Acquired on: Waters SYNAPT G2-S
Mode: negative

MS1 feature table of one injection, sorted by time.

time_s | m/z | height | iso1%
518 | 419.179 | 9.6e2 | -
518 | 440.158 | 8.2e2 | -
518 | 368.797 | 4.2e2 | -
519 | 342.872 | 1.1e3 | -
519 | 469.296 | 9.0e2 | -
519 | 498.260 | 6.0e2 | -
519 | 515.288 | 6.0e2 | -
519 | 318.135 | 6.0e2 | -
519 | 614.266 | 4.1e2 | -
520 | 487.341 | 1.8e3 | -
520 | 570.271 | 8.9e2 | -
520 | 555.329 | 6.6e2 | -
520 | 283.137 | 5.3e2 | -
521 | 288.619 | 3.1e3 | -
521 | 517.316 | 1.1e3 | -
521 | 531.289 | 1.0e3 | -
522 | 387.285 | 4.3e3 | -
522 | 149.061 | 1.2e3 | -
522 | 459.202 | 9.6e2 | -
522 | 309.170 | 8.4e2 | -
522 | 803.278 | 8.2e2 | -
522 | 410.859 | 6.4e2 | -
522 | 522.321 | 5.1e2 | 54
522 | 629.328 | 4.5e2 | -
523 | 569.272 | 2.1e3 | -
523 | 445.295 | 1.8e3 | 32
523 | 469.204 | 1.6e3 | -
523 | 475.194 | 8.7e2 | -
523 | 512.112 | 8.1e2 | -
523 | 699.248 | 5.2e2 | -
523 | 478.846 | 4.0e2 | -
524 | 485.326 | 4.2e3 | -
524 | 440.158 | 3.4e3 | 22
524 | 553.313 | 1.5e3 | -
524 | 391.212 | 1.1e3 | -
524 | 554.381 | 9.6e2 | 39
524 | 564.232 | 8.7e2 | 36
524 | 529.257 | 7.9e2 | -
524 | 375.146 | 5.9e2 | -
524 | 530.123 | 5.8e2 | -
524 | 528.279 | 5.1e2 | -
524 | 462.139 | 4.9e2 | -
524 | 199.171 | 4.3e2 | -
524 | 600.204 | 4.1e2 | -
525 | 307.158 | 3.7e3 | 19
525 | 584.282 | 3.4e3 | 41
525 | 639.222 | 2.5e3 | -
525 | 635.278 | 1.9e3 | -
525 | 557.264 | 1.2e3 | -
525 | 509.343 | 1.2e3 | -
525 | 612.328 | 1.1e3 | -
525 | 599.228 | 9.6e2 | -
525 | 611.318 | 9.1e2 | -
525 | 703.265 | 7.1e2 | -
525 | 494.360 | 6.5e2 | -
525 | 268.868 | 6.4e2 | -
525 | 289.619 | 6.1e2 | -
525 | 552.307 | 5.5e2 | -
525 | 176.895 | 4.1e2 | -
526 | 505.257 | 1.0e3 | -
526 | 334.205 | 7.6e2 | -
526 | 403.210 | 7.3e2 | -
526 | 447.309 | 6.9e2 | -
526 | 608.263 | 5.1e2 | -
526 | 571.278 | 4.9e2 | -
527 | 295.158 | 2.8e3 | 15
527 | 363.181 | 2.4e3 | -
527 | 243.196 | 1.7e3 | -
527 | 663.273 | 1.3e3 | -
527 | 711.273 | 7.2e2 | -
527 | 429.189 | 6.9e2 | -
527 | 281.624 | 6.0e2 | -
527 | 361.149 | 5.5e2 | -
527 | 333.207 | 4.7e2 | -
529 | 755.261 | 3.6e3 | 38
529 | 827.191 | 2.7e3 | 34
529 | 891.235 | 1.3e3 | -
529 | 677.245 | 1.3e3 | 35
529 | 562.315 | 1.2e3 | -
529 | 303.232 | 1.0e3 | -
529 | 315.048 | 8.2e2 | -
529 | 749.242 | 6.9e2 | -
529 | 859.134 | 6.5e2 | -
529 | 494.293 | 6.0e2 | -
529 | 757.207 | 5.6e2 | -
529 | 703.241 | 5.1e2 | -
529 | 620.582 | 5.0e2 | -
529 | 771.228 | 4.8e2 | -
529 | 777.241 | 4.8e2 | -
529 | 307.116 | 4.7e2 | -
529 | 620.353 | 4.2e2 | -
530 | 485.326 | 4.3e3 | 33
530 | 823.247 | 3.1e3 | 40
530 | 517.316 | 2.1e3 | -
530 | 686.330 | 6.3e2 | -
530 | 895.176 | 6.2e2 | 55
530 | 730.318 | 6.0e2 | -
530 | 859.123 | 4.9e2 | -
530 | 959.222 | 4.6e2 | -
530 | 246.074 | 4.2e2 | -
531 | 631.346 | 1.6e3 | 36
531 | 650.365 | 1.4e3 | -
531 | 512.267 | 8.0e2 | -
532 | 333.135 | 3.2e3 | 17
532 | 476.207 | 1.3e3 | 36
532 | 620.392 | 6.5e2 | -
532 | 365.073 | 5.9e2 | -
532 | 470.205 | 4.8e2 | -
532 | 241.012 | 4.5e2 | -
532 | 839.209 | 4.2e2 | -
532 | 899.122 | 4.2e2 | 74
533 | 525.140 | 3.5e3 | -
533 | 647.378 | 2.2e3 | 40
533 | 405.065 | 2.2e3 | 26
533 | 449.326 | 1.3e3 | 34
533 | 287.223 | 8.0e2 | -
533 | 318.132 | 6.8e2 | -
533 | 455.216 | 6.1e2 | -
533 | 715.365 | 5.3e2 | -
534 | 483.311 | 2.1e3 | -
534 | 907.422 | 1.2e3 | -
534 | 520.782 | 8.9e2 | -
534 | 681.352 | 6.3e2 | 56
534 | 335.188 | 5.5e2 | -
534 | 565.332 | 4.3e2 | -
535 | 597.235 | 2.2e3 | -
535 | 619.217 | 6.6e2 | -
535 | 624.223 | 5.1e2 | -
535 | 829.189 | 5.0e2 | -
535 | 505.761 | 4.8e2 | -
536 | 581.239 | 2.5e3 | -
536 | 489.261 | 5.9e2 | -
536 | 350.125 | 4.9e2 | -
537 | 277.145 | 3.8e3 | -
537 | 329.135 | 1.6e3 | -
537 | 205.160 | 1.5e3 | -
537 | 233.154 | 1.3e3 | -
537 | 501.321 | 9.7e2 | -
537 | 662.327 | 8.7e2 | -
537 | 446.967 | 8.5e2 | -
537 | 251.131 | 7.0e2 | -
537 | 586.311 | 4.4e2 | -
537 | 463.288 | 4.1e2 | -
537 | 633.404 | 4.0e2 | -
538 | 645.301 | 3.8e3 | 37
538 | 381.226 | 3.5e3 | -
538 | 459.201 | 3.5e3 | -
538 | 508.339 | 3.5e3 | -
538 | 339.184 | 3.3e3 | 19
538 | 283.191 | 3.3e3 | -
538 | 263.168 | 3.2e3 | 20
538 | 307.194 | 3.2e3 | 15
538 | 582.376 | 3.1e3 | 31
538 | 291.199 | 2.5e3 | 16
538 | 305.177 | 2.3e3 | -
538 | 206.898 | 2.2e3 | -
538 | 335.222 | 2.1e3 | 17
538 | 421.225 | 2.1e3 | 20
538 | 503.278 | 1.8e3 | 39
538 | 529.116 | 1.5e3 | -
538 | 387.218 | 1.1e3 | -
538 | 481.256 | 9.2e2 | 41
538 | 333.153 | 8.6e2 | -
538 | 528.307 | 8.3e2 | 43
538 | 523.358 | 7.7e2 | -
538 | 489.276 | 7.7e2 | -
538 | 337.204 | 7.4e2 | -
538 | 300.809 | 7.1e2 | -
538 | 468.969 | 6.1e2 | -
538 | 511.303 | 5.8e2 | -
538 | 291.163 | 5.3e2 | -
538 | 430.204 | 4.7e2 | -
538 | 499.264 | 4.5e2 | -
538 | 351.220 | 4.5e2 | -
538 | 333.209 | 4.5e2 | -
538 | 309.164 | 4.5e2 | -
538 | 502.288 | 4.1e2 | -
540 | 383.209 | 1.4e3 | -
540 | 309.153 | 1.0e3 | -
540 | 403.211 | 9.8e2 | -
540 | 381.173 | 7.4e2 | -
540 | 183.012 | 7.1e2 | -
540 | 539.241 | 6.0e2 | -
540 | 597.290 | 5.3e2 | -
540 | 614.334 | 4.7e2 | -
540 | 627.829 | 4.3e2 | -
540 | 750.490 | 4.3e2 | -
541 | 660.312 | 3.3e3 | 42
541 | 520.281 | 1.8e3 | -
541 | 668.309 | 1.5e3 | -
541 | 118.927 | 1.2e3 | -
541 | 568.360 | 5.9e2 | -
541 | 428.208 | 4.9e2 | -
541 | 238.077 | 4.3e2 | -
542 | 365.140 | 1.5e3 | 23
542 | 114.934 | 1.2e3 | -
542 | 519.776 | 9.9e2 | -
542 | 437.070 | 7.8e2 | 31
542 | 478.292 | 4.6e2 | -
543 | 365.195 | 2.1e3 | -
543 | 522.355 | 1.9e3 | -
543 | 713.347 | 8.0e2 | -
543 | 735.294 | 7.6e2 | -
543 | 690.290 | 6.6e2 | -
543 | 459.148 | 5.6e2 | -
543 | 583.285 | 5.6e2 | -
543 | 610.426 | 5.4e2 | -
543 | 741.235 | 5.3e2 | -
543 | 318.137 | 5.1e2 | -
543 | 160.935 | 5.0e2 | -
544 | 581.239 | 3.2e3 | 45
544 | 117.929 | 2.8e3 | -
544 | 99.926 | 2.7e3 | -
544 | 393.293 | 1.9e3 | -
544 | 623.258 | 1.8e3 | 47
544 | 256.846 | 1.8e3 | -
544 | 512.268 | 7.2e2 | -
544 | 807.221 | 6.3e2 | 42
544 | 625.203 | 4.9e2 | -
544 | 558.280 | 4.4e2 | -
544 | 519.257 | 4.0e2 | -
545 | 695.184 | 8.4e2 | -
545 | 761.218 | 8.3e2 | 53
545 | 655.196 | 6.8e2 | -
545 | 536.296 | 6.2e2 | -
545 | 664.193 | 4.5e2 | -
546 | 658.234 | 3.7e3 | -
546 | 690.172 | 1.8e3 | 48
546 | 726.221 | 1.5e3 | 28
546 | 730.165 | 1.5e3 | 51
546 | 427.235 | 7.3e2 | -
546 | 452.278 | 5.9e2 | -
547 | 531.270 | 2.6e3 | -
547 | 575.259 | 1.3e3 | 33
547 | 521.278 | 8.9e2 | -
547 | 321.229 | 8.8e2 | -
547 | 152.996 | 8.1e2 | -
547 | 485.325 | 7.6e2 | -
547 | 607.195 | 7.5e2 | -
547 | 542.249 | 7.2e2 | -
547 | 624.212 | 6.0e2 | -
547 | 606.190 | 4.6e2 | -
547 | 397.077 | 4.3e2 | -
548 | 457.235 | 2.7e3 | 31
548 | 660.312 | 2.6e3 | -
548 | 644.191 | 2.1e3 | 61
548 | 521.264 | 1.4e3 | -
548 | 199.851 | 9.5e2 | -
548 | 666.172 | 9.4e2 | -
548 | 647.187 | 9.2e2 | 49
548 | 452.275 | 9.2e2 | -
548 | 279.233 | 8.2e2 | -
548 | 706.164 | 8.1e2 | -
548 | 549.401 | 6.2e2 | -
548 | 459.271 | 5.7e2 | -
548 | 257.846 | 4.6e2 | -
548 | 636.314 | 4.6e2 | -
549 | 603.214 | 2.5e3 | -
549 | 599.270 | 2.5e3 | -
549 | 566.287 | 2.3e3 | 33
549 | 525.268 | 1.5e3 | -
549 | 479.273 | 1.2e3 | -
549 | 552.273 | 9.5e2 | -
549 | 626.201 | 6.2e2 | -
549 | 422.234 | 5.9e2 | -
551 | 391.284 | 2.9e3 | -
551 | 519.274 | 1.4e3 | -
551 | 525.301 | 1.3e3 | -
551 | 686.330 | 1.2e3 | 39
551 | 1008.543 | 8.8e2 | 96
551 | 695.192 | 6.4e2 | -
551 | 471.262 | 5.9e2 | -
551 | 490.264 | 5.8e2 | -
551 | 331.191 | 5.0e2 | -
551 | 628.330 | 5.0e2 | -
551 | 348.221 | 4.8e2 | -
552 | 301.217 | 3.6e3 | 22
552 | 293.086 | 2.7e3 | -
552 | 634.366 | 9.6e2 | -
552 | 528.269 | 8.9e2 | -
552 | 522.246 | 8.5e2 | -
552 | 281.159 | 4.5e2 | -
553 | 562.312 | 2.0e3 | -
553 | 542.286 | 1.2e3 | -
553 | 486.160 | 1.1e3 | -
553 | 269.212 | 1.0e3 | -
553 | 721.225 | 7.2e2 | -
553 | 502.224 | 5.2e2 | -
553 | 100.926 | 5.2e2 | -
553 | 636.442 | 4.5e2 | -
554 | 524.298 | 4.1e3 | -
554 | 454.223 | 2.4e3 | 23
554 | 600.201 | 1.4e3 | -
554 | 654.301 | 1.2e3 | 66
554 | 868.438 | 7.6e2 | -
554 | 542.256 | 4.1e2 | -
555 | 818.498 | 2.1e3 | -
555 | 686.406 | 1.3e3 | 56
555 | 478.223 | 5.9e2 | -
555 | 550.154 | 4.0e2 | -
556 | 557.285 | 3.3e3 | 31
556 | 711.203 | 2.8e3 | 38
556 | 501.320 | 1.1e3 | -
556 | 541.257 | 7.0e2 | -
556 | 579.336 | 5.1e2 | -
556 | 775.248 | 4.5e2 | -
556 | 543.290 | 4.5e2 | -
556 | 471.214 | 4.0e2 | -
557 | 1017.615 | 3.7e3 | -
557 | 441.314 | 3.6e3 | -
557 | 612.314 | 2.4e3 | -
557 | 479.270 | 1.3e3 | -
557 | 489.271 | 1.0e3 | -
557 | 330.948 | 9.4e2 | -
557 | 319.194 | 7.7e2 | -
557 | 710.407 | 6.8e2 | -
557 | 466.305 | 5.9e2 | -
557 | 277.217 | 5.7e2 | -
557 | 565.324 | 5.3e2 | -
557 | 1193.593 | 4.9e2 | -
557 | 277.710 | 4.7e2 | -
558 | 391.284 | 4.3e3 | -
558 | 912.623 | 4.2e3 | -
558 | 480.286 | 3.3e3 | -
558 | 570.281 | 3.1e3 | -
558 | 349.304 | 3.0e3 | -
558 | 671.210 | 2.7e3 | 54
558 | 362.161 | 2.4e3 | 25
558 | 599.271 | 1.7e3 | -
558 | 871.457 | 1.7e3 | 38
558 | 462.289 | 1.5e3 | -
558 | 584.229 | 1.5e3 | -
558 | 610.313 | 1.2e3 | -
558 | 763.468 | 1.0e3 | -
558 | 619.403 | 9.6e2 | -
558 | 574.186 | 9.3e2 | -
558 | 465.243 | 6.4e2 | -
558 | 471.268 | 5.0e2 | -
558 | 575.340 | 4.8e2 | -
558 | 277.767 | 4.5e2 | -
559 | 512.298 | 4.3e3 | -
559 | 452.276 | 3.5e3 | -
559 | 634.242 | 2.5e3 | -
559 | 570.318 | 1.4e3 | 36
559 | 672.210 | 8.0e2 | -
559 | 542.248 | 5.7e2 | -
559 | 277.699 | 4.9e2 | -
559 | 415.108 | 4.7e2 | -
559 | 901.489 | 3.9e2 | -
560 | 450.261 | 4.3e3 | -
560 | 307.193 | 2.5e3 | -
560 | 794.497 | 1.7e3 | -
560 | 515.277 | 1.5e3 | 37
560 | 570.321 | 1.4e3 | 36
560 | 419.099 | 1.1e3 | -
560 | 343.156 | 6.5e2 | -
560 | 277.784 | 4.1e2 | -
560 | 438.268 | 4.0e2 | -
562 | 363.253 | 2.1e3 | -
562 | 612.327 | 1.9e3 | -
562 | 413.158 | 8.6e2 | -
562 | 339.134 | 7.7e2 | -
562 | 496.962 | 7.2e2 | -
563 | 610.244 | 2.3e3 | -
563 | 826.244 | 2.1e3 | -
563 | 321.228 | 1.2e3 | -
563 | 664.282 | 1.0e3 | -
563 | 389.197 | 6.7e2 | -
563 | 598.923 | 6.6e2 | -
563 | 374.236 | 5.8e2 | -
563 | 518.966 | 5.2e2 | -
563 | 592.301 | 5.0e2 | -
563 | 407.140 | 4.7e2 | -
563 | 277.253 | 4.6e2 | -
563 | 593.267 | 4.5e2 | -
563 | 174.956 | 4.1e2 | -
563 | 277.790 | 4.0e2 | -
564 | 436.251 | 3.3e3 | -
564 | 216.854 | 2.9e3 | -
564 | 367.212 | 2.4e3 | -
564 | 738.253 | 2.0e3 | -
564 | 471.310 | 1.4e3 | -
564 | 986.500 | 1.2e3 | -
564 | 489.259 | 1.1e3 | -
564 | 647.319 | 9.3e2 | 40
564 | 481.145 | 8.0e2 | -
564 | 335.142 | 7.4e2 | -
564 | 645.340 | 5.9e2 | -
564 | 964.518 | 5.3e2 | -
564 | 508.307 | 5.0e2 | -
564 | 778.246 | 4.7e2 | -
564 | 515.293 | 4.5e2 | -
564 | 415.085 | 4.0e2 | -
565 | 449.326 | 1.9e3 | -
565 | 594.278 | 1.8e3 | 30
565 | 437.262 | 1.8e3 | -
565 | 533.287 | 1.7e3 | 27
565 | 802.246 | 1.4e3 | -
565 | 635.438 | 1.1e3 | 41
565 | 962.499 | 1.1e3 | -
